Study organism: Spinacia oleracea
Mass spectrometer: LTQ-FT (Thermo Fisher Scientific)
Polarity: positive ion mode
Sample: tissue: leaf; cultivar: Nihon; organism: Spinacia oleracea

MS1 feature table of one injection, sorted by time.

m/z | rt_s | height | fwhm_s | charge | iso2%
309.998 | 315 | 1.1e4 | 78 | 1 | 27
308.001 | 315 | 9.7e3 | 81 | - | -
270.145 | 315 | 8.4e3 | 11 | 3 | -
822.412 | 315 | 8.3e3 | 22 | - | -
1105.680 | 373 | 1.2e4 | 15 | - | -
614.295 | 373 | 9.2e3 | 9 | - | -
691.081 | 373 | 8.2e3 | 19 | - | -
1382.081 | 374 | 1.3e4 | 15 | - | -
378.036 | 376 | 1.2e4 | 13 | - | -
343.123 | 376 | 1.2e4 | 8 | - | -
446.187 | 376 | 8.7e3 | 8 | - | -
490.177 | 380 | 3.0e4 | 11 | 1 | -
343.124 | 380 | 1.4e4 | 15 | - | -
381.080 | 382 | 2.7e4 | 13 | - | -
384.150 | 382 | 2.4e4 | 9 | - | -
361.134 | 382 | 2.2e4 | 9 | - | -
723.197 | 382 | 2.0e4 | 7 | - | -
487.166 | 382 | 1.5e4 | 7 | - | -
162.558 | 382 | 1.2e4 | 7 | 2 | -
204.087 | 382 | 9.4e3 | 13 | - | -
289.092 | 382 | 8.8e3 | 9 | - | -
505.177 | 382 | 8.1e3 | 9 | - | -
376.038 | 384 | 2.6e4 | 15 | 1 | -
564.214 | 384 | 2.6e4 | 11 | 1 | -
579.214 | 384 | 1.7e4 | 7 | - | -
208.580 | 386 | 1.9e4 | 9 | - | -
614.252 | 389 | 2.3e4 | 9 | - | -
325.208 | 391 | 3.1e4 | 9 | - | -
1108.768 | 391 | 3.0e4 | 10 | - | -
425.287 | 391 | 2.7e4 | 16 | - | -
327.723 | 391 | 2.4e4 | 14 | - | -
624.359 | 393 | 2.8e4 | 9 | - | -
394.911 | 393 | 2.6e4 | 9 | - | -
223.513 | 393 | 2.5e4 | 12 | - | -
223.511 | 393 | 2.4e4 | 14 | - | -
325.216 | 393 | 2.3e4 | 14 | - | -
327.713 | 393 | 2.2e4 | 9 | - | -
368.561 | 394 | 2.9e4 | 12 | - | -
223.515 | 394 | 1.9e4 | 14 | - | -
327.708 | 394 | 1.7e4 | 10 | - | -
